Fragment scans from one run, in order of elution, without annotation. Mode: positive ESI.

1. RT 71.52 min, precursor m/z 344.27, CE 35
294.53:1 295.16:4 302.16:1 302.99:1 308.12:4 326.21:100 327.08:6 335.25:2

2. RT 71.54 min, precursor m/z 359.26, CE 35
251.23:5 265.23:4 275.92:2 299.22:2 313.15:4 317.90:4 323.29:7 328.12:3 341.24:100 344.08:3

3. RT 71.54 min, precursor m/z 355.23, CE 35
245.19:2 263.19:4 297.29:2 311.18:1 312.90:2 315.15:2 316.06:4 321.29:4 325.27:2 339.20:100

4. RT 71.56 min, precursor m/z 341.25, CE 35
120.87:2 134.97:2 248.20:3 293.25:2 296.13:2 300.86:3 306.16:5 307.15:3 314.11:2 324.20:100

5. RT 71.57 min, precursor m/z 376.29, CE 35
305.37:31 313.17:21 327.18:17 331.23:16 334.89:23 341.19:60 345.40:15 354.46:12 358.53:100 359.39:30

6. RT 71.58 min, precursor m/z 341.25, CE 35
120.91:3 134.94:3 149.12:3 248.31:5 295.89:3 300.40:7 306.22:4 307.08:3 323.61:4 324.24:100

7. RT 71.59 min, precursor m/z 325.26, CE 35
120.99:2 123.03:4 149.17:3 213.14:4 247.31:7 265.16:3 268.11:20 269.20:100 307.26:26 308.38:4

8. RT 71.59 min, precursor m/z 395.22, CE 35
227.43:2 255.07:3 281.14:2 282.55:3 297.28:2 310.27:2 337.22:2 349.27:2 377.18:100 378.24:13

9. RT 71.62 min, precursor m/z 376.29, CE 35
122.87:19 305.27:33 310.95:13 327.23:21 334.56:12 341.12:100 345.55:19 354.56:17 358.15:58 359.11:68

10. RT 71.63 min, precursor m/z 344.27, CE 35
248.18:1 281.19:1 284.11:1 295.04:4 302.80:2 308.23:5 324.90:2 326.24:100 327.24:4 335.18:2

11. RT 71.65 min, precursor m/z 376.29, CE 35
207.09:14 209.07:15 305.35:43 308.77:18 319.26:14 327.03:18 334.94:21 341.16:94 358.17:76 359.12:100

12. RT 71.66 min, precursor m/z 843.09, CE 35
465.12:54 503.94:42 507.28:47 511.35:65 681.51:59 739.35:33 783.54:100 797.08:81 807.91:38 824.19:54

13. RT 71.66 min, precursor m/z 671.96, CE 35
471.20:45 599.47:41 625.87:46 632.81:61 640.03:38 653.14:42 654.21:90 660.47:57 662.98:37 671.72:100

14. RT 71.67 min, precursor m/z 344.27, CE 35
255.10:1 283.44:1 295.05:2 303.08:2 308.24:3 313.00:1 326.21:100 327.20:6

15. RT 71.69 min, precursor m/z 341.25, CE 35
175.13:1 247.29:2 307.20:4 325.18:100

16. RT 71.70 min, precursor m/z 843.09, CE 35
309.10:23 441.28:49 443.16:46 616.83:27 641.25:36 777.09:81 806.18:100 824.81:61 825.81:75 842.78:50

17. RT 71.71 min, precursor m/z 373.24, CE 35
173.07:9 279.13:9 281.28:13 327.26:16 331.71:9 337.23:20 341.09:11 355.15:100 356.27:9 357.18:11

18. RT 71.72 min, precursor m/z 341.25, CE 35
307.17:4 325.20:100

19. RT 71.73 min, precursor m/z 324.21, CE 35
212.05:3 268.12:100 306.10:1

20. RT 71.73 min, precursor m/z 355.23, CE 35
243.18:4 261.23:4 267.04:5 297.14:3 313.80:41 319.20:4 327.12:4 331.14:3 331.96:6 337.20:100

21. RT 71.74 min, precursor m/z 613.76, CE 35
264.99:29 305.36:27 306.39:37 307.38:62 568.63:41 569.60:40 581.99:50 590.44:28 595.18:100 596.10:39

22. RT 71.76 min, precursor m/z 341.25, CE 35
247.23:2 307.27:4 325.24:100

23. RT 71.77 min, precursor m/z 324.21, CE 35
212.06:3 268.13:100 306.27:1

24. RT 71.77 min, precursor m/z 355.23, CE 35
206.97:2 243.23:5 255.12:2 282.34:2 309.29:3 313.78:38 319.27:5 331.65:6 337.22:100 338.62:2

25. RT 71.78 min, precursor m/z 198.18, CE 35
68.88:56 80.90:51 82.91:100 92.91:46 94.88:46 96.97:100 99.89:40 106.89:57 113.87:49 120.96:54

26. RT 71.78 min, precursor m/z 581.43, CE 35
235.14:34 329.54:34 335.35:25 395.25:32 397.04:24 434.68:33 513.88:30 537.10:24 557.11:30 563.10:100

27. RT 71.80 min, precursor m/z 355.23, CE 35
243.19:4 261.30:4 267.08:3 297.13:3 313.34:5 313.98:47 319.29:4 327.29:4 331.76:4 337.17:100

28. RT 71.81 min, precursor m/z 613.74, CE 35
306.30:26 309.25:59 425.18:32 465.14:18 509.74:22 539.15:32 567.16:54 582.53:35 595.39:100 613.40:55

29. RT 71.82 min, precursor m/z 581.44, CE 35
348.59:62 390.72:43 395.07:41 409.34:37 472.62:57 521.23:55 542.69:76 544.94:47 563.06:100 564.08:62

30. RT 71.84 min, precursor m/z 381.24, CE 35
178.97:2 267.12:2 308.31:35 321.25:4 323.22:2 335.13:10 338.93:3 353.21:3 363.22:100 364.38:5

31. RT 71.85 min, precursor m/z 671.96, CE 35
255.22:29 346.19:28 397.01:28 415.17:43 455.25:71 512.90:44 611.22:33 653.36:100 654.38:59 672.00:35

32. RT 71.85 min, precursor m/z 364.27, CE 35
122.88:12 169.16:13 171.08:16 174.88:17 224.25:13 265.20:13 323.07:42 333.15:16 346.15:100 347.15:66

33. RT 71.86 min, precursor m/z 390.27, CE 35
313.02:3 337.27:2 341.26:100 345.44:3 355.10:8 359.03:13 362.46:3 369.87:2 372.42:11 373.22:5

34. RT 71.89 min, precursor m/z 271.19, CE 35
123.03:6 128.82:7 143.10:5 146.92:10 171.08:6 196.99:6 201.03:5 211.00:6 235.11:7 253.09:100

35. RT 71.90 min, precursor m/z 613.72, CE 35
309.19:50 349.45:39 475.49:29 525.08:25 534.32:24 564.31:26 567.82:29 571.17:31 595.48:100 596.33:35

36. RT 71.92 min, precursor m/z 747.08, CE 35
320.26:55 548.26:46 669.58:41 671.04:31 694.12:40 713.28:30 728.52:100 729.68:40 730.90:86 744.79:66

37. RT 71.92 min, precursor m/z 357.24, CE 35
189.03:2 227.12:2 245.14:2 263.28:2 283.28:2 296.31:7 297.17:2 315.68:5 321.27:7 339.26:100

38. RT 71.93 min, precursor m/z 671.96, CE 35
252.94:20 353.08:22 409.31:21 449.37:18 458.49:20 499.42:43 531.04:27 574.71:22 625.19:100 653.01:20

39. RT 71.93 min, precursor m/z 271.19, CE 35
76.87:4 128.77:7 142.86:6 146.98:7 157.02:6 193.20:5 211.01:6 229.10:10 235.11:6 253.12:100

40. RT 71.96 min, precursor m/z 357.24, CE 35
160.93:2 213.19:2 245.25:2 263.18:4 283.36:2 311.23:2 315.71:9 321.20:6 325.41:2 339.21:100

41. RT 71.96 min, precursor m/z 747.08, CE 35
456.29:31 485.07:29 513.43:48 589.41:34 592.24:33 666.32:66 728.36:100 729.10:65 735.96:61 746.69:31

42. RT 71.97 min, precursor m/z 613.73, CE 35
307.31:51 308.37:49 454.90:100 475.88:59 551.01:92 553.66:41 567.22:50 570.66:75 578.10:51 595.15:56

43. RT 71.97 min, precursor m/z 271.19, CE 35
129.05:4 143.01:6 146.98:5 154.95:4 192.98:4 214.91:4 225.14:5 229.11:6 235.22:5 253.17:100

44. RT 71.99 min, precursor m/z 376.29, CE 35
122.93:11 249.08:19 305.26:40 308.29:21 327.05:58 335.03:12 340.97:100 358.20:98 359.16:68 359.86:13

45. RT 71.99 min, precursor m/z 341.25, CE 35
109.00:3 120.90:3 161.19:2 248.25:5 287.86:2 293.17:3 296.13:2 300.74:6 306.27:4 324.21:100

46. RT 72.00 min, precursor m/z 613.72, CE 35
305.52:95 306.41:45 307.22:74 415.16:66 559.55:27 567.53:41 581.15:26 594.68:33 595.47:100 613.52:26

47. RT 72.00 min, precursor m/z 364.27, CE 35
128.93:17 164.94:14 240.90:20 308.29:20 320.48:19 322.89:32 328.15:25 333.27:34 346.15:100 347.16:33

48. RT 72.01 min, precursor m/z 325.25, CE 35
213.03:5 247.24:7 265.13:3 267.26:4 268.22:30 269.20:100 279.17:4 289.25:4 307.22:37 308.39:4

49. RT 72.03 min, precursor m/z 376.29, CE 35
304.14:9 305.29:29 327.31:30 331.15:15 332.25:9 341.25:57 345.19:9 358.21:38 359.12:100 366.54:9

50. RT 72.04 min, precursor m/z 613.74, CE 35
306.20:35 307.28:100 349.34:28 455.11:65 492.27:31 567.42:31 594.39:33 595.43:45 596.16:32 597.12:36

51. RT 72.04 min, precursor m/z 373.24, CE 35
255.27:5 269.22:5 279.33:6 281.15:5 299.32:7 313.01:6 327.10:8 336.97:10 338.36:5 355.18:100

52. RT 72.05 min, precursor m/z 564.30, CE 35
201.05:27 255.06:15 313.12:11 370.63:10 401.22:59 506.66:8 519.34:8 529.16:42 545.82:36 546.96:100

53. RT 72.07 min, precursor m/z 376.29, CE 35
144.96:11 155.84:11 231.32:11 305.41:25 327.30:25 341.00:94 341.79:10 358.24:74 359.16:100 367.13:17

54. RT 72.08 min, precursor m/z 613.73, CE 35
235.06:21 307.47:38 310.60:26 323.21:36 398.65:23 415.20:22 427.51:24 523.49:22 568.36:29 595.80:100

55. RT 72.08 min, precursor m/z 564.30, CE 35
201.15:16 308.01:13 309.50:9 325.36:8 401.18:37 443.15:7 450.38:11 529.25:66 546.39:64 547.18:100

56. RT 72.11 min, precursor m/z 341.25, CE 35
247.22:1 307.25:4 325.21:100

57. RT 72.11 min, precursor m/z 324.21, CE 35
212.13:3 268.13:100 306.11:2

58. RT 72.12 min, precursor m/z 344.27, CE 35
206.59:1 248.25:1 255.14:4 295.21:7 298.10:1 301.87:1 308.23:4 313.11:2 326.15:100 327.07:7

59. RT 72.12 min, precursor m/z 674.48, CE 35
219.05:36 336.45:43 353.24:27 411.12:37 545.59:30 591.89:84 627.67:100 632.98:32 641.52:61 656.20:67

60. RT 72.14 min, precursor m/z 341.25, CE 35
247.20:1 307.20:4 325.21:100

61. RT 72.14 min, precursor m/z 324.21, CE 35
212.00:3 268.10:100 306.20:2

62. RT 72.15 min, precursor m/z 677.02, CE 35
338.28:46 370.99:44 399.22:31 519.73:45 570.38:62 617.26:87 618.31:51 619.33:31 630.92:54 658.53:100

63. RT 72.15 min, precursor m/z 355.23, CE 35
207.10:2 243.18:2 267.11:3 309.26:4 313.76:34 319.14:3 327.18:3 331.38:6 332.08:3 337.21:100

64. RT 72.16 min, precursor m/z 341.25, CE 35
109.10:4 147.03:2 186.21:2 293.03:3 299.16:2 300.75:7 306.18:3 306.93:4 324.21:100 325.10:4

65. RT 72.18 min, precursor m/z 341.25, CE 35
247.17:1 307.19:3 325.21:100

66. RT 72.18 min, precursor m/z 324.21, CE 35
212.07:3 268.10:100 306.11:2

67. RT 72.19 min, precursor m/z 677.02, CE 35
352.51:28 363.16:29 461.65:30 502.28:33 602.21:29 631.76:34 633.11:62 634.66:47 647.88:29 658.99:100

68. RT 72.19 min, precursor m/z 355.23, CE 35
225.16:3 267.00:3 296.83:2 309.29:2 313.76:35 314.44:2 319.29:2 327.32:6 331.95:5 337.17:100

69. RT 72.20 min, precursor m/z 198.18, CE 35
68.79:55 80.93:56 82.86:97 92.92:37 94.91:50 96.94:100 106.95:74 110.85:39 114.06:37 121.01:68

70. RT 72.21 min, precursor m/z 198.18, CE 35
68.91:43 80.91:39 82.87:87 92.91:37 94.92:34 96.93:100 99.99:26 106.83:48 110.90:28 120.91:51

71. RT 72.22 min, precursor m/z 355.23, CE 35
243.12:2 261.19:3 266.89:2 282.32:2 309.17:3 313.86:35 319.29:3 327.12:6 331.93:4 337.18:100

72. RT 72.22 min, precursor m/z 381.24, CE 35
193.09:2 293.20:3 307.74:4 308.43:31 323.16:4 335.07:4 339.78:4 353.31:5 363.21:100 364.28:3

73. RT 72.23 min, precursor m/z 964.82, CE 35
880.02:59 890.21:100 941.58:63 946.20:70

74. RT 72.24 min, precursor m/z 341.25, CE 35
135.06:2 135.98:2 149.05:2 218.18:2 248.20:4 300.15:2 300.95:4 306.12:3 307.05:2 324.21:100

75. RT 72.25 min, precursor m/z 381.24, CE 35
122.93:4 195.13:4 283.33:6 293.05:4 308.30:44 339.97:3 345.22:4 353.29:5 363.22:100 364.05:6

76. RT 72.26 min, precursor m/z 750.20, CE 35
383.61:27 537.35:31 660.50:46 668.07:40 689.29:100 694.39:36 714.18:70 719.84:39 732.36:25 733.13:35

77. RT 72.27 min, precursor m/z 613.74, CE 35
306.10:31 307.19:62 320.96:28 349.45:36 397.19:31 415.26:35 583.31:40 595.34:100 596.34:59 613.44:48

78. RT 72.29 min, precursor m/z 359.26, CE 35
247.33:4 251.17:9 265.11:7 277.11:3 285.06:4 313.30:3 318.01:5 323.27:8 339.09:3 341.17:100

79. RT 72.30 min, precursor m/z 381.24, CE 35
265.15:4 293.13:3 308.28:34 319.27:2 321.00:5 335.29:4 345.20:4 353.43:4 363.29:100 364.47:8

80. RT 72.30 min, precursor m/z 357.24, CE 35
199.10:3 245.13:3 263.12:3 268.98:3 283.26:2 297.20:2 315.68:4 321.24:9 325.34:2 339.23:100

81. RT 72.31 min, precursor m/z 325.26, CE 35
108.92:3 211.20:2 225.25:3 241.11:2 247.22:9 268.03:26 269.18:100 289.26:3 307.12:33 308.21:3

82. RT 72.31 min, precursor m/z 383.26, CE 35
221.16:5 271.23:5 295.18:5 308.66:8 309.39:5 337.42:9 341.85:29 347.27:6 365.21:100 373.71:5

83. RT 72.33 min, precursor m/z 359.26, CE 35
135.07:2 247.25:3 251.25:12 275.95:3 313.07:3 315.19:2 323.26:9 341.24:100 344.17:3 359.20:3

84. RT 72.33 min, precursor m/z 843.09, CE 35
313.08:48 326.42:40 616.19:36 746.26:61 782.95:100 796.98:32 814.17:31 824.18:66

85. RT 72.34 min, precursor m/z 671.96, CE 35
286.05:37 415.35:32 573.15:61 613.60:31 616.57:45 625.48:46 635.13:39 653.36:100 653.96:69 655.18:62

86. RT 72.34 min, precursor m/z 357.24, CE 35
160.99:3 175.14:2 245.35:4 263.27:2 313.00:3 315.78:8 321.28:5 339.17:100 339.95:1 348.07:2

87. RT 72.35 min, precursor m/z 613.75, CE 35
305.29:22 307.36:64 308.34:23 536.04:21 565.27:19 567.42:37 578.19:25 581.33:23 595.11:100 596.49:59

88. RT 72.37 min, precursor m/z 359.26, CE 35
186.91:3 251.16:8 265.16:6 271.13:4 313.08:5 315.26:4 323.23:11 341.21:100 344.16:5 349.80:9

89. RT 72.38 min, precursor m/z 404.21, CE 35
323.15:3 337.26:16 341.26:16 355.09:40 363.10:3 369.34:2 373.10:3 386.16:14 387.07:100 392.19:3

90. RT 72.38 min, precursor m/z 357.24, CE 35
245.05:2 263.20:2 265.17:2 269.08:3 271.05:2 311.15:3 315.18:3 315.89:5 321.12:9 339.29:100

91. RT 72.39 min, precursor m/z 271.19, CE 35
142.97:8 146.92:5 157.03:5 170.98:6 193.07:5 211.07:7 225.10:4 228.97:7 229.89:6 253.07:100

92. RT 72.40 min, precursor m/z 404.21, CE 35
337.20:16 340.74:3 341.37:8 355.24:29 359.34:3 363.04:2 369.16:5 372.84:4 386.51:38 387.14:100

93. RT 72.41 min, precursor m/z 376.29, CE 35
305.39:41 313.14:13 317.30:13 318.94:18 327.22:27 334.55:14 340.55:17 341.33:29 358.17:32 359.15:100

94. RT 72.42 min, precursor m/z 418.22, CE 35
265.31:2 267.12:4 281.00:8 337.31:3 355.10:7 369.19:6 387.09:100 399.38:2 400.11:4 400.76:4

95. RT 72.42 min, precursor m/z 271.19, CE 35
76.75:5 142.97:6 154.77:5 157.06:8 160.97:4 175.08:4 193.14:5 211.13:5 229.17:4 253.03:100

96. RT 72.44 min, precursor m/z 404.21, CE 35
281.15:1 337.11:7 341.21:5 355.10:15 357.25:1 385.43:1 386.42:19 387.08:100

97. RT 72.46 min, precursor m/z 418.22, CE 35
126.86:1 263.06:2 265.09:1 266.92:5 281.08:8 355.26:2 369.26:6 387.09:100 399.35:1 400.38:3

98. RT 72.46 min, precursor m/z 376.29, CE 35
269.40:22 286.53:28 305.26:64 308.73:26 313.21:31 335.11:21 341.21:89 348.07:19 358.26:65 359.16:100

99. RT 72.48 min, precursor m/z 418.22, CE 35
262.97:2 265.17:1 267.05:4 281.00:6 355.32:1 369.20:6 387.05:100 399.15:2 400.28:2

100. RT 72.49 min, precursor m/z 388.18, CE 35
118.88:26 126.93:60 145.06:22 264.12:24 266.07:30 281.04:55 282.02:100 339.14:21 370.16:54 371.13:96

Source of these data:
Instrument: LTQ-FT (Thermo Fisher Scientific)
This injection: a blank or control run
Data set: LC-MS analysis of 15 vegetables and fruits
Accession: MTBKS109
